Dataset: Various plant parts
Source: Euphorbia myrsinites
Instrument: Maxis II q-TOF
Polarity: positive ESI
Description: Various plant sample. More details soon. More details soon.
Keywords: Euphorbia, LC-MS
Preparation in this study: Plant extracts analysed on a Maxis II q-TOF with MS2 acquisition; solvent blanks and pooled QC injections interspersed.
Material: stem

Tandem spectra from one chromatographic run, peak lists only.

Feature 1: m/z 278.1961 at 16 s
278.1924 999
233.1320 255
105.0719 87
117.0721 85
91.0540 56
234.1407 40
191.0911 38
149.0234 37
191.1115 26
233.1742 26
205.0973 20
191.1188 19
233.1642 19
178.0761 16

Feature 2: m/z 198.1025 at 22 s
145.0505 999
163.0612 564
85.0283 437
127.0396 326
180.0874 252
198.0990 189
97.0291 78
146.0561 58
162.0782 39
115.0374 38
111.0422 23
128.0419 22

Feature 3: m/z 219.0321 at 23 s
90.0550 999
202.1135 593
184.0972 489
183.1481 375
202.0823 333
141.0560 312
165.1016 297
125.0354 292
149.0617 286
158.1145 286
133.0603 276
103.0745 271
159.1084 265
107.0848 250

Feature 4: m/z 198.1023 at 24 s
145.0509 999
85.0276 500
163.0612 487
127.0400 428
180.0900 206
198.1022 152
162.0794 91
146.0566 60
133.0491 34
181.0915 33
91.0372 30
115.0411 28
139.0582 26

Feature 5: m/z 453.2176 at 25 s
453.2114 999
451.1947 24
451.2283 16
133.0874 11
447.2388 9
112.8957 8
89.0602 8
177.1135 8

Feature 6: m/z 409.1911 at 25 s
407.1698 999
133.0870 855
407.2010 683
89.0597 611
257.9964 371
177.1136 354
112.8951 344

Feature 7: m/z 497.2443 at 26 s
495.2218 999
495.2495 942
133.0869 578
112.8959 401
89.0594 399
177.1145 336
182.0810 220

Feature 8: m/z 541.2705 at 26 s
539.2446 999
539.2770 950
133.0869 288
506.9028 259
112.8953 246
432.9755 242
177.1118 207
89.0589 175

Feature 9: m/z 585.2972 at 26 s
583.2669 999
583.3064 958
112.8952 260
133.0848 258
177.1143 176

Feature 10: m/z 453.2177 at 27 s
451.1925 999
451.2234 948
133.0870 356
177.1133 308
89.0592 265
447.2375 172

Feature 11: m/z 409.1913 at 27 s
407.1689 999
407.2020 697
133.0863 496
89.0595 297
177.1150 254
210.1578 182

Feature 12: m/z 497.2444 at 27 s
497.2375 999
495.2238 54
495.2523 49
133.0872 14
177.1136 8
89.0589 8
112.8984 7
335.2194 6
182.0864 6

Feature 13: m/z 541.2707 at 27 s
541.2635 999
539.2805 69
133.0873 19
89.0594 12
177.1144 8

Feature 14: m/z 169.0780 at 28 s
143.1189 999
169.0752 897
126.0914 727
152.1106 600
153.1051 394
152.0721 303
72.0816 213
153.0759 198
123.0809 167
142.1228 143
151.1031 128
93.1227 110
93.0729 100
149.0329 99

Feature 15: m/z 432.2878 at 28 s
415.2555 999
133.0871 538
432.2823 418
177.1140 370
89.0599 284
416.2600 215
221.1409 112
371.2286 53
327.2025 49
265.1679 47
87.0438 42
134.0909 40
413.2758 38
178.1181 37

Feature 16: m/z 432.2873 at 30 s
415.2549 999
133.0873 490
177.1139 304
89.0594 250
416.2571 233
221.1400 103
327.2038 68
413.2754 55
134.0895 44
430.2664 42
265.1681 37
417.2610 37
371.2278 36
178.1193 35

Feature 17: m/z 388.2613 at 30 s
371.2283 999
133.0868 654
177.1138 367
89.0592 321
372.2326 192
388.2559 185
221.1399 89
283.1751 71
327.2037 67
178.1171 53
207.1403 52
265.1633 41
134.0902 41
87.0428 40

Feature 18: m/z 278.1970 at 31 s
278.1930 999
233.1345 242
117.0702 78
105.0698 75
91.0539 60
191.0872 53
234.1377 42
155.0869 31
218.1105 19
205.1025 18
179.0861 17
84.0798 12
129.0704 11
178.0790 10

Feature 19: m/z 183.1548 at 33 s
156.1399 999
72.0802 481
157.1423 88
85.0639 36
73.0836 24

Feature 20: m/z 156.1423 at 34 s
72.0803 999
156.1391 108
140.1450 41
85.0644 24
73.0859 20

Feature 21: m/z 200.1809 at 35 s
183.1509 999
156.1400 934
72.0802 241
184.1541 135
157.1425 97

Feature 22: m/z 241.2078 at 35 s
198.1515 999
225.1589 542
181.1364 277
223.1434 269
99.0852 229
181.0822 214
183.1544 196
127.0803 192
149.1633 144
123.1219 133
177.1156 127
195.1290 127
151.0729 113
202.1187 113

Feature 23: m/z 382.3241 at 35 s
183.1512 999
156.1393 202
184.1537 153
72.0802 29
157.1427 21

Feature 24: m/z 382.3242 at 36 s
183.1512 999
156.1397 199
184.1533 145
72.0799 33
157.1432 24

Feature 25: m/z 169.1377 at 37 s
142.1244 999
169.1341 482
72.0802 438
126.0914 362
153.1011 179
143.1268 63
152.0684 62
133.1083 24
110.0069 23
110.0611 23
117.9410 23
109.0665 22

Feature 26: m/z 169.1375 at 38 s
142.1238 999
169.1337 386
72.0802 342
126.0914 261
153.1067 67
143.1244 63
127.0741 37
95.0487 29
111.0122 26
110.0049 22
123.1154 21
71.0472 21
141.8432 20

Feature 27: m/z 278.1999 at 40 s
278.1958 999
233.1359 396
117.0707 98
105.0703 86
91.0543 75
191.0874 64
234.1383 57
155.0870 40
205.1034 24
218.1118 23
179.0871 22
84.0801 16
129.0708 14
192.0919 14

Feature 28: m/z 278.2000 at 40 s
278.1960 999
233.1359 361
117.0707 70
105.0703 63
234.1384 54
191.0876 50
91.0543 50
155.0871 31
205.1030 16
218.1111 16
179.0871 15
84.0801 10
178.0796 10
192.0919 8

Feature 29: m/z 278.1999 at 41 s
278.1960 999
233.1360 418
117.0706 89
105.0705 85
91.0543 72
191.0883 64
234.1386 59
155.0876 40
205.1038 25
218.1110 24
179.0870 21
84.0803 15
129.0704 15
178.0793 13

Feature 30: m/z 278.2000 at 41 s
278.1962 999
233.1360 417
117.0707 83
105.0703 78
234.1384 62
91.0541 61
191.0879 60
155.0874 35
205.1031 21
218.1111 19
179.0878 17
84.0804 13
192.0914 12
178.0800 11

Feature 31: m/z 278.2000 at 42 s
278.1960 999
233.1360 422
117.0708 89
105.0703 80
91.0542 64
191.0883 64
234.1381 61
155.0869 36
205.1029 23
179.0868 21
218.1109 20
84.0802 14
129.0708 12
178.0793 12

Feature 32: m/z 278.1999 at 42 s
278.1959 999
233.1359 430
117.0708 97
105.0704 93
91.0543 76
191.0880 69
234.1383 64
155.0874 40
205.1036 25
218.1119 23
179.0875 22
84.0805 17
129.0710 14
178.0796 14

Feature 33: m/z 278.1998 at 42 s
278.1959 999
233.1361 428
117.0708 93
105.0702 84
91.0541 70
191.0875 67
234.1383 60
155.0870 43
205.1036 26
218.1118 23
179.0871 22
84.0802 15
129.0707 14
192.0914 13

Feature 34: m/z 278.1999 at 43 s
278.1958 999
233.1360 422
105.0704 93
117.0710 92
91.0544 72
191.0878 63
234.1386 59
155.0878 38
218.1115 24
205.1031 24
179.0872 23
129.0709 16
178.0800 15
84.0803 14

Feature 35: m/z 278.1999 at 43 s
278.1960 999
233.1361 411
117.0708 98
105.0706 90
91.0544 72
191.0880 67
234.1386 57
155.0877 39
205.1037 25
218.1111 23
179.0874 22
84.0803 15
129.0707 13
178.0800 13

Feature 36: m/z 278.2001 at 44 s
278.1963 999
233.1362 422
117.0710 93
105.0704 81
91.0544 70
191.0880 64
234.1379 59
155.0874 38
179.0869 22
205.1037 21
218.1116 21
84.0807 17
178.0791 13
192.0922 12

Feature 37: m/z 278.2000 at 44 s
278.1961 999
233.1362 442
117.0709 92
105.0704 90
91.0543 72
191.0883 67
234.1386 59
155.0873 40
205.1038 26
218.1114 25
179.0872 25
84.0806 16
178.0800 14
129.0708 13

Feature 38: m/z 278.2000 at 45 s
278.1963 999
233.1361 442
117.0708 86
105.0705 84
91.0543 66
191.0876 65
234.1387 60
155.0872 37
205.1033 24
218.1112 23
179.0874 19
84.0803 15
129.0711 14
178.0795 12

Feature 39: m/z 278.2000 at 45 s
278.1961 999
233.1362 430
117.0708 94
105.0704 84
91.0544 79
191.0877 67
234.1382 60
155.0878 39
205.1035 27
218.1119 23
179.0869 20
84.0804 15
129.0707 14
178.0798 14

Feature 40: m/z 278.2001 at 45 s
278.1962 999
233.1361 422
117.0709 97
105.0705 85
91.0545 73
191.0876 67
234.1385 62
155.0871 39
205.1032 25
218.1121 23
179.0876 22
84.0806 15
178.0796 14
129.0705 14

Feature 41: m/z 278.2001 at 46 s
278.1961 999
233.1363 422
117.0709 97
105.0707 91
91.0545 74
191.0880 68
234.1383 56
155.0870 41
205.1033 26
218.1115 25
179.0877 24
84.0806 16
178.0800 14
129.0707 13

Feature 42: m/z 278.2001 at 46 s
278.1963 999
233.1363 429
117.0709 97
105.0704 84
91.0545 67
191.0878 62
234.1385 60
155.0877 36
205.1039 24
218.1109 22
179.0870 21
84.0804 16
129.0712 13
178.0795 12

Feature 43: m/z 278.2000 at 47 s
278.1962 999
233.1361 410
117.0711 92
105.0704 89
91.0544 73
191.0881 67
234.1386 61
155.0875 39
205.1032 26
179.0872 23
218.1111 23
84.0810 16
178.0798 14
129.0705 13

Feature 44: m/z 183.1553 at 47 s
156.1405 999
183.1514 445
72.0804 284
157.1428 87
85.0650 27

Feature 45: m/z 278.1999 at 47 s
278.1960 999
233.1358 360
117.0711 94
105.0702 85
91.0545 71
191.0877 63
234.1382 53
155.0873 38
218.1117 23
205.1029 22
179.0873 19
84.0806 17
129.0711 13
178.0801 13

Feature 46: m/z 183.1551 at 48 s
156.1407 999
183.1513 448
72.0805 394
157.1427 108
85.0644 28
73.0833 24

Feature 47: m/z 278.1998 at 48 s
278.1963 999
233.1362 367
117.0709 91
105.0706 80
91.0544 69
191.0881 62
234.1384 56
155.0874 35
205.1036 23
218.1105 18
179.0870 18
84.0806 15
129.0706 14
178.0804 13

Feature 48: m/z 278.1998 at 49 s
233.1356 999
117.0706 280
105.0702 244
91.0542 204
191.0874 177
234.1378 164
155.0868 108
205.1037 70
218.1114 60
179.0872 59
84.0802 44
129.0710 40
178.0800 36
192.0912 34

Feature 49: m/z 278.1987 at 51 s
233.1350 999
117.0706 314
105.0704 294
91.0542 215
191.0874 185
234.1380 161
155.0869 114
205.1030 73
179.0858 55
218.1109 55
84.0799 47
129.0705 47
178.0795 38
192.0925 34

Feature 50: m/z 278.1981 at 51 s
278.1944 999
233.1349 213
117.0703 67
105.0702 63
91.0541 51
191.0874 43
234.1377 37
155.0867 26
205.1042 16
179.0868 15
218.1111 13
84.0804 11
178.0803 10
129.0704 9

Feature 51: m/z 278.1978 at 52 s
278.1939 999
233.1348 218
117.0710 69
105.0702 62
91.0542 55
191.0873 43
234.1380 40
155.0867 24
179.0868 15
205.1042 15
218.1110 15
84.0803 13
178.0791 9
129.0709 9

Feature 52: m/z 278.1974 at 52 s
278.1935 999
233.1346 216
117.0707 65
105.0700 57
91.0542 47
191.0875 46
234.1384 43
155.0864 26
205.1030 15
218.1113 14
179.0864 12
84.0805 11
178.0788 9
129.0703 8

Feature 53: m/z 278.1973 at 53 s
278.1934 999
233.1348 242
117.0705 78
105.0702 67
91.0541 60
191.0875 49
234.1387 46
155.0878 30
205.1035 20
179.0867 16
218.1108 14
84.0805 14
129.0712 10
178.0794 10

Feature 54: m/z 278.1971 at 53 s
278.1930 999
233.1346 270
117.0704 84
105.0701 80
91.0540 65
191.0874 52
234.1381 46
155.0869 30
205.1031 19
179.0873 18
218.1112 17
84.0806 14
178.0790 9
129.0709 9

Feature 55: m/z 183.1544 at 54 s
156.1402 999
183.1506 410
72.0805 403
157.1425 78
85.0648 38
73.0834 24

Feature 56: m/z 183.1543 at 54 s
156.1400 999
72.0802 406
183.1509 399
157.1433 90
85.0649 30
73.0836 27

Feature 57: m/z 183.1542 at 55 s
156.1399 999
183.1506 405
72.0800 372
157.1424 68
85.0640 26
73.0842 21

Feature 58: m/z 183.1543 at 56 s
156.1401 999
72.0803 453
183.1508 452
157.1428 82
85.0649 22

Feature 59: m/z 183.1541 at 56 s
156.1400 999
183.1511 394
72.0803 386
157.1433 75
85.0637 45

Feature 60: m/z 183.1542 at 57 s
156.1403 999
183.1509 412
72.0803 408
157.1425 86
85.0643 32
73.0836 22

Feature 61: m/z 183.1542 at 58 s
156.1400 999
72.0802 410
183.1505 410
157.1431 86
73.0845 31
85.0632 29

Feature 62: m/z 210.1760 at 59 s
138.1311 999
100.0985 292
165.1404 274
184.1679 268
105.0341 250
125.0884 171
193.1530 158
184.1375 129
169.1384 116
117.0940 98
156.0984 97
150.9433 89
111.1126 81
121.0987 81

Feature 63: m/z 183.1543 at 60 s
156.1394 999
72.0799 381
157.1423 102
85.0636 31
73.0835 29

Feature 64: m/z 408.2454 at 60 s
295.1697 999
313.1802 530
267.1752 269
314.1837 164
285.1850 161
296.1716 143
225.1280 128
277.1569 120
239.1460 112
253.1216 83
268.1783 79
211.1115 67
239.1098 63
159.0849 62

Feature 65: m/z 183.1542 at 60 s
156.1394 999
72.0797 472
157.1423 95
85.0633 28

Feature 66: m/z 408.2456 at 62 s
295.1701 999
313.1796 503
267.1762 289
296.1732 154
285.1854 132
314.1812 115
277.1556 112
237.1280 79
239.1447 78
253.1234 71
268.1767 65
159.0822 62
286.1896 61
296.2118 57

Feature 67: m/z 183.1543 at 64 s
156.1400 999
183.1511 418
72.0801 408
157.1443 76
85.0650 30
137.1325 29

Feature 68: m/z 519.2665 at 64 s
253.1248 999
311.1652 666
175.1131 603
283.1709 345
399.2148 315
293.1541 303
459.2372 301
223.1137 276
165.0936 254
271.1314 237
501.2514 237
225.1290 197
371.1886 185
441.2292 175

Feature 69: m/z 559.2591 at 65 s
499.2307 999
559.2517 460
500.2349 259
439.2113 221
501.2375 47
440.2157 45
351.1609 31
117.0897 22
439.2586 22

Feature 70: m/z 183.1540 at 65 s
156.1402 999
72.0805 451
183.1511 389
157.1428 110
85.0647 51

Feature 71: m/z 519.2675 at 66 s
253.1246 999
175.1149 776
311.1653 687
459.2404 406
283.1720 372
399.2196 356
293.1532 309
223.1137 307
271.1359 261
501.2448 231
341.1782 231
165.0930 225
254.1276 208
265.1604 183

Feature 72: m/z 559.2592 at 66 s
499.2316 999
559.2515 520
500.2349 348
439.2105 157
501.2343 54
440.2077 29
117.0930 20

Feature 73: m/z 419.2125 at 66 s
253.1244 999
135.0816 864
211.1144 808
271.1367 512
93.0698 355
133.0643 281
207.1199 279
181.1047 271
223.1111 255
243.1383 236
241.1244 222
91.0550 217
225.1318 199
183.1212 185

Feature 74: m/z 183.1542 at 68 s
156.1400 999
72.0803 541
183.1514 383
157.1429 82
85.0641 53
73.0848 33
137.1322 23

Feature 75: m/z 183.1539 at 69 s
156.1402 999
72.0804 413
183.1511 306
157.1451 63
85.0660 30
137.1337 27
73.0821 25

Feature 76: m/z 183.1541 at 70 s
156.1404 999
183.1507 416
72.0806 335
157.1441 57
137.1350 21

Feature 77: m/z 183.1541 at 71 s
156.1402 999
183.1515 470
72.0801 398
157.1424 79
85.0667 33
137.1349 24

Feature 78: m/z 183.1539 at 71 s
156.1401 999
72.0803 468
183.1513 353
157.1439 71
137.1345 27

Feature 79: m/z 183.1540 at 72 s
156.1402 999
72.0800 403
183.1508 391
157.1434 86
85.0650 39
137.1347 31

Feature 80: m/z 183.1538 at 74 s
156.1407 999
72.0803 406
183.1509 395
157.1422 72
85.0650 53
137.1330 38

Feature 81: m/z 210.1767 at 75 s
138.1305 999
100.0999 435
165.1424 404
83.0694 203
175.0034 102
193.1310 99
141.0326 82
137.1060 77
96.0984 72
89.0568 71
151.1515 70
169.0175 67
99.0775 64
163.1129 64

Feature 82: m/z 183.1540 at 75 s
156.1400 999
72.0805 504
183.1508 408
157.1440 82
137.1334 41
73.0836 35
85.0633 29

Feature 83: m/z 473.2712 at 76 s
239.1494 999
281.1572 790
119.0873 781
280.1593 679
327.1609 674
413.2690 595
313.1870 586
459.2191 562
283.1960 539
135.0798 530
219.1495 465
329.1779 465
211.1153 451
231.0662 362

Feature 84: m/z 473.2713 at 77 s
119.0887 999
283.1982 794
459.2150 644
313.1863 629
396.2461 548
135.0832 534
271.1429 456
280.1514 397
171.0703 374
413.2648 365
262.1458 347
133.8595 329
309.1593 329
99.0814 324

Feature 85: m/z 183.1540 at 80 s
156.1402 999
183.1507 477
72.0804 399
157.1429 89
137.1335 45
141.9592 33
85.0671 31

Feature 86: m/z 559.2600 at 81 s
499.2306 999
559.2532 491
500.2355 288
439.2090 186
501.2354 56
440.2092 43
351.1618 26

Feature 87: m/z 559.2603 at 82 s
499.2310 999
559.2528 505
500.2362 303
439.2082 170
440.2118 69
501.2343 51
499.3207 26

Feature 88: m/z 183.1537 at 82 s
156.1399 999
72.0801 441
183.1521 398
157.1439 112
137.1339 42
85.0639 36

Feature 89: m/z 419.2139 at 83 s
211.1137 999
135.0807 696
253.1232 696
225.1302 490
91.0535 394
271.1350 346
133.0666 304
183.1192 273
243.1378 269
93.0699 249
212.1138 210
254.1275 186
153.0927 185
223.1132 180

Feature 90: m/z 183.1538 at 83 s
156.1393 999
72.0802 394
183.1511 358
157.1443 91
85.0664 39
73.0846 33
137.1317 27

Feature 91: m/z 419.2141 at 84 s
211.1123 999
135.0808 596
253.1240 557
271.1337 407
225.1299 331
133.0652 314
183.1177 246
91.0540 209
93.0705 205
153.0928 201
235.1152 201
243.1381 196
181.1033 185
223.1171 163
